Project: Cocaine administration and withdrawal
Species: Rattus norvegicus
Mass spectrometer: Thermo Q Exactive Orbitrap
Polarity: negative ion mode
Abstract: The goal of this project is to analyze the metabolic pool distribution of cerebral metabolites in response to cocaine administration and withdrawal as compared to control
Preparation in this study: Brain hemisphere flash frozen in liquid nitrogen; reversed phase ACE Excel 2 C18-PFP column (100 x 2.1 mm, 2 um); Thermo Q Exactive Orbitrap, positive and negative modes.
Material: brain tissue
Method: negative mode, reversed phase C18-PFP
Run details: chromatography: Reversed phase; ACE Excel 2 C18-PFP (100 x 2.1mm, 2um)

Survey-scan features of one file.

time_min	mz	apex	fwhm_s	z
0.73	551.8	9.0e3	2	1
0.74	883.1	3.6e4	2	-
0.74	947.9	3.0e4	2	-
0.74	780.8	2.5e4	3	1
0.74	941.0	2.2e4	2	1
0.74	973.2	2.0e4	3	-
0.74	876.2	1.7e4	2	1
0.74	644.1	1.4e4	2	-
0.74	792.3	1.0e4	2	-
0.74	979.9	8.4e3	3	-
0.74	710.0	8.4e3	2	-
0.74	599.0	4.1e4	2	1
0.74	280.9	3.9e4	3	1
0.74	870.0	3.1e4	3	1
0.74	611.3	2.7e4	1	-
0.74	608.8	2.7e4	2	1
0.74	697.0	2.5e4	3	1
0.74	960.0	2.1e4	2	1
0.74	818.1	2.0e4	3	1
0.74	702.0	1.9e4	3	-
0.74	598.3	1.6e4	2	-
0.74	856.8	1.5e4	1	1
0.74	528.1	1.5e4	3	1
0.74	256.0	1.3e4	3	-
0.74	805.1	1.3e4	2	1
0.74	412.2	1.1e4	2	-
0.74	491.0	1.0e4	2	-
0.74	920.9	1.0e4	5	-
0.74	968.2	1.0e4	2	-
0.74	801.1	9.7e3	3	-
0.74	767.9	7.5e3	3	-
0.74	785.3	7.1e3	5	-
0.74	625.0	6.1e3	3	-
0.75	682.4	3.8e4	2	-
0.75	444.0	3.6e4	2	1
0.75	355.2	2.5e4	3	-
0.75	618.0	2.3e4	2	-
0.75	992.2	1.8e4	1	1
0.75	538.3	1.1e4	5	1
0.75	608.1	1.1e4	2	-
0.75	695.8	1.0e4	2	-
0.75	313.2	8.8e3	4	-
0.75	426.1	8.6e3	3	-
0.75	206.1	8.5e3	2	-
0.75	145.1	8.3e3	5	-
0.75	471.1	7.4e3	2	-
0.75	707.0	6.6e3	3	-
0.75	824.1	6.0e3	3	-
0.76	129.0	3.2e4	3	-
0.76	456.0	2.4e4	2	1
0.76	562.0	1.5e4	2	-
0.76	353.1	1.2e4	3	-
0.76	423.2	1.2e4	2	-
0.76	326.1	6.5e3	4	-
0.76	350.1	6.4e3	2	-
0.76	844.9	2.7e4	2	1
0.76	283.2	1.1e4	2	1
0.77	362.2	3.4e4	2	1
0.77	484.8	1.7e4	6	1
0.77	159.0	1.3e4	2	-
0.77	379.0	1.1e4	3	-
0.77	450.1	9.0e3	2	-
0.77	380.0	8.0e3	2	1
0.77	760.9	6.5e3	2	-
0.77	465.1	5.7e3	4	-
0.78	606.0	3.8e4	3	1
0.78	225.1	2.3e4	3	-
0.78	233.1	1.8e4	3	-
0.78	605.2	8.6e3	3	-
0.78	732.1	6.3e3	2	-
0.79	264.1	6.4e3	4	-
0.79	659.1	5.7e3	7	-
0.79	526.9	5.7e3	4	-
0.79	144.1	2.7e4	2	-
0.79	367.2	1.3e4	4	-
0.79	648.1	1.2e4	2	-
0.79	188.2	1.1e4	3	-
0.79	527.2	8.6e3	3	-
0.79	242.2	8.3e3	4	-
0.79	442.3	8.1e3	4	-
0.79	407.4	7.9e3	2	-
0.79	274.2	7.4e3	3	-
0.80	160.2	3.3e4	4	-
0.80	413.9	2.6e4	2	1
0.80	251.1	2.0e4	2	-
0.80	278.1	1.8e4	2	1
0.80	365.1	1.6e4	5	-
0.80	196.1	1.5e4	2	-
0.80	372.0	1.1e4	3	-
0.80	195.1	1.0e4	5	-
0.80	443.1	9.3e3	7	-
0.80	706.0	9.2e3	2	-
0.80	527.9	9.1e3	2	-
0.80	398.2	8.4e3	2	-
0.80	259.2	7.9e3	2	-
0.80	449.3	6.7e3	2	-
0.80	545.3	6.5e3	3	1
0.80	470.2	5.8e3	4	-
0.80	448.2	5.7e3	3	-
0.81	756.8	2.9e4	2	1
